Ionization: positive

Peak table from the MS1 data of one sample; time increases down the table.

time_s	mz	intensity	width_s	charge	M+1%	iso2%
706	353.273	3.0e1	4	-	-	-
706	140.996	2.3e1	7	-	-	-
707	114.965	7.1e0	4	-	-	-
707	282.910	6.1e0	5	-	-	-
707	110.521	8.1e0	6	-	-	-
707	163.984	5.0e0	4	-	-	-
708	241.887	2.9e1	5	-	-	-
708	223.996	1.2e1	10	-	-	-
708	101.506	6.1e0	3	-	-	-
708	116.969	2.0e0	8	-	-	-
708	496.332	1.3e1	4	-	-	-
708	148.969	3.0e0	5	-	-	-
709	143.958	2.8e1	9	-	-	-
709	102.126	5.1e0	3	-	-	-
709	101.044	3.5e0	4	-	-	-
709	104.508	2.0e0	4	-	-	-
709	142.993	1.2e1	4	-	-	-
709	178.990	8.1e0	3	-	-	-
710	528.396	1.1e1	4	-	-	-
710	114.976	4.1e0	4	-	-	-
710	112.520	2.0e1	9	-	-	-
710	101.510	9.1e0	9	-	-	-
710	100.016	9.1e0	8	-	-	-
711	394.344	3.0e0	5	-	-	-
711	101.012	7.1e0	5	-	-	-
711	223.071	2.0e0	5	-	-	-
712	182.194	6.1e0	5	-	-	-
712	115.969	2.1e1	7	-	-	-
712	154.991	1.6e1	5	-	-	-
712	113.517	2.0e0	6	-	-	-
713	112.517	1.7e1	5	-	-	-
713	181.986	4.1e0	5	-	-	-
713	149.956	9.1e0	6	-	-	-
714	130.969	1.9e1	4	-	-	-
714	336.291	1.7e1	4	-	-	-
714	528.417	1.6e1	5	-	-	-
714	158.004	1.2e1	4	-	-	-
715	423.341	2.1e1	6	-	-	-
715	180.988	4.1e0	5	-	-	-
715	195.123	2.0e0	3	-	-	-
715	341.909	3.0e0	5	-	-	-
715	556.437	2.0e0	8	-	-	-
716	169.985	1.3e1	4	-	-	-
716	187.983	6.1e0	2	-	-	-
716	185.991	5.1e0	3	-	-	-
716	513.396	3.0e0	6	-	-	-
716	165.988	2.1e1	4	-	-	-
716	496.350	1.4e1	4	-	-	-
716	137.973	9.5e0	7	-	-	-
716	455.398	7.1e0	4	-	-	-
716	102.504	4.1e0	5	-	-	-
717	396.335	3.2e1	4	-	-	-
717	110.960	3.0e0	5	-	-	-
717	379.309	2.9e1	8	-	-	-
718	380.338	2.6e1	6	-	-	-
718	245.880	7.1e0	6	-	-	-
718	183.984	4.1e0	4	-	-	-
718	109.525	5.1e0	5	-	-	-
719	184.990	3.4e1	9	-	-	-
719	366.325	3.3e1	10	-	-	-
719	556.437	2.0e0	8	-	-	-
719	262.154	2.0e0	3	-	-	-
719	140.961	1.6e1	4	-	-	-
719	170.986	2.0e0	7	-	-	-
720	371.275	1.4e1	3	-	-	-
720	156.961	4.9e0	4	-	-	-
721	459.338	9.1e0	3	-	-	-
721	397.338	8.1e0	6	-	-	-
721	111.620	2.0e0	3	-	-	-
721	117.963	1.5e1	7	-	-	-
721	100.015	1.3e1	5	-	-	-
722	128.955	2.5e1	15	-	-	-
723	130.968	2.4e1	4	-	-	-
723	110.974	6.1e0	4	-	-	-
723	171.146	3.0e0	4	-	-	-
723	140.994	2.4e1	8	-	-	-
723	165.989	1.8e1	9	-	-	-
723	697.539	2.0e0	4	-	-	-
724	313.242	1.6e1	11	-	-	-
724	402.286	9.1e0	5	-	-	-
724	507.285	7.1e0	2	-	-	-
724	101.010	7.1e0	4	-	-	-
724	580.303	5.1e0	3	-	-	-
724	270.901	4.1e0	4	-	-	-
725	110.515	7.1e0	4	-	-	-
725	171.988	6.1e0	3	-	-	-
725	511.377	4.1e0	3	-	-	-
726	576.411	5.1e0	5	-	-	-
727	156.999	1.1e1	5	-	-	-
727	101.509	7.7e0	7	-	-	-
727	114.018	6.5e0	5	-	-	-
727	366.327	3.2e1	6	-	-	-
727	455.396	8.1e0	2	-	-	-
727	178.995	7.7e0	4	-	-	-
728	241.887	2.5e1	8	-	-	-
728	440.359	2.4e1	7	-	-	-
728	349.296	1.4e1	5	-	-	-
728	267.901	6.1e0	7	-	-	-
728	303.891	5.1e0	2	-	-	-
728	150.000	2.0e0	4	-	-	-
728	522.355	3.5e1	8	-	-	-
728	143.962	3.2e1	9	-	-	-
728	488.359	6.1e0	4	-	-	-
728	109.519	4.1e0	5	-	-	-
729	493.312	6.1e0	6	-	-	-
729	130.969	2.2e1	5	-	-	-
729	100.957	4.1e0	4	-	-	-
729	416.322	4.1e0	6	-	-	-
730	357.265	3.4e1	5	-	-	-
730	101.012	7.0e0	4	-	-	-
730	124.966	4.2e0	2	-	-	-
730	167.984	5.1e0	3	-	-	-
730	161.977	4.1e0	5	-	-	-
731	115.966	2.8e1	10	-	-	-
731	424.365	1.5e1	6	-	-	-
731	179.981	5.1e0	5	-	-	-
731	111.768	3.0e0	5	-	-	-
732	340.362	7.1e0	5	-	-	-
732	130.012	6.1e0	4	-	-	-
732	195.999	6.1e0	7	-	-	-
732	274.874	5.1e0	5	-	-	-
732	639.158	3.0e0	3	-	-	-
732	143.042	3.0e0	4	-	-	-
732	100.011	1.2e1	5	-	-	-
733	156.967	1.0e1	3	-	-	-
733	187.980	6.7e0	4	-	-	-
733	129.038	2.0e0	3	-	-	-
733	154.969	1.7e1	5	-	-	-
733	169.974	8.4e0	4	-	-	-
733	146.982	5.1e0	3	-	-	-
733	188.975	3.0e0	7	-	-	-
733	261.895	3.0e0	3	-	-	-
734	379.313	2.2e1	3	-	-	-
734	130.965	1.9e1	9	-	-	-
734	142.993	1.1e1	5	-	-	-
734	352.310	7.7e0	4	-	-	-
734	114.019	6.1e0	5	-	-	-
734	295.891	6.1e0	3	-	-	-
735	112.959	1.2e1	6	-	-	-
735	157.000	1.0e1	4	-	-	-
735	313.905	9.1e0	6	-	-	-
735	108.965	6.1e0	9	-	-	-
735	109.020	2.0e0	4	-	-	-
735	465.734	3.0e0	5	-	-	-
735	157.102	3.0e0	4	-	-	-
735	278.198	2.0e0	5	-	-	-
736	114.969	7.1e0	6	-	-	-
736	370.319	2.0e0	5	-	-	-
736	100.014	1.1e1	4	-	-	-
736	163.995	7.1e0	5	-	-	-
737	125.971	1.2e1	6	-	-	-
737	101.075	7.1e0	3	-	-	-
738	128.951	1.8e1	7	-	-	-
738	394.366	8.1e0	6	-	-	-
738	455.378	2.0e0	3	-	-	-
739	114.972	4.1e0	5	-	-	-
740	100.010	1.3e1	4	-	-	-
740	523.371	1.2e1	5	-	-	-
740	144.984	9.1e0	5	-	-	-
740	102.085	5.1e0	6	-	-	-
741	101.064	9.0e0	3	-	-	-
741	171.992	6.1e0	4	-	-	-
741	126.963	5.1e0	3	-	-	-
741	114.015	4.1e0	4	-	-	-
741	442.859	3.0e0	3	-	-	-
742	140.996	3.0e1	5	-	-	-
742	165.989	1.6e1	8	-	-	-
742	142.996	1.4e1	7	-	-	-
742	579.271	4.1e0	4	-	-	-
743	161.975	3.0e0	4	-	-	-
743	480.302	6.1e0	3	-	-	-
744	159.964	8.1e0	4	-	-	-
744	153.955	4.1e0	4	-	-	-
744	241.889	2.3e1	2	-	-	-
744	258.890	1.0e1	3	-	-	-
744	139.465	2.0e0	5	-	-	-
745	138.977	1.0e1	7	-	-	-
745	101.008	7.1e0	4	-	-	-
745	115.968	2.9e1	12	-	-	-
745	100.015	1.1e1	5	-	-	-
745	169.984	1.1e1	11	-	-	-
746	145.952	1.7e1	5	-	-	-
746	111.981	1.2e1	3	-	-	-
746	101.068	1.0e1	5	-	-	-
746	480.307	7.1e0	3	-	-	-
747	112.959	1.1e1	3	-	-	-
747	544.352	2.0e0	4	-	-	-
747	157.092	2.0e0	4	-	-	-
748	149.022	1.4e1	5	-	-	-
748	282.915	9.1e0	3	-	-	-
748	199.989	4.1e0	4	-	-	-
748	140.995	3.0e1	5	-	-	-
748	159.971	7.1e0	4	-	-	-
748	102.505	6.1e0	5	-	-	-
748	337.272	4.1e0	5	-	-	-
749	130.015	5.1e0	5	-	-	-
749	112.116	3.0e0	3	-	-	-
749	130.966	1.5e1	5	-	-	-
749	258.899	9.1e0	7	-	-	-
750	165.988	1.7e1	3	-	-	-
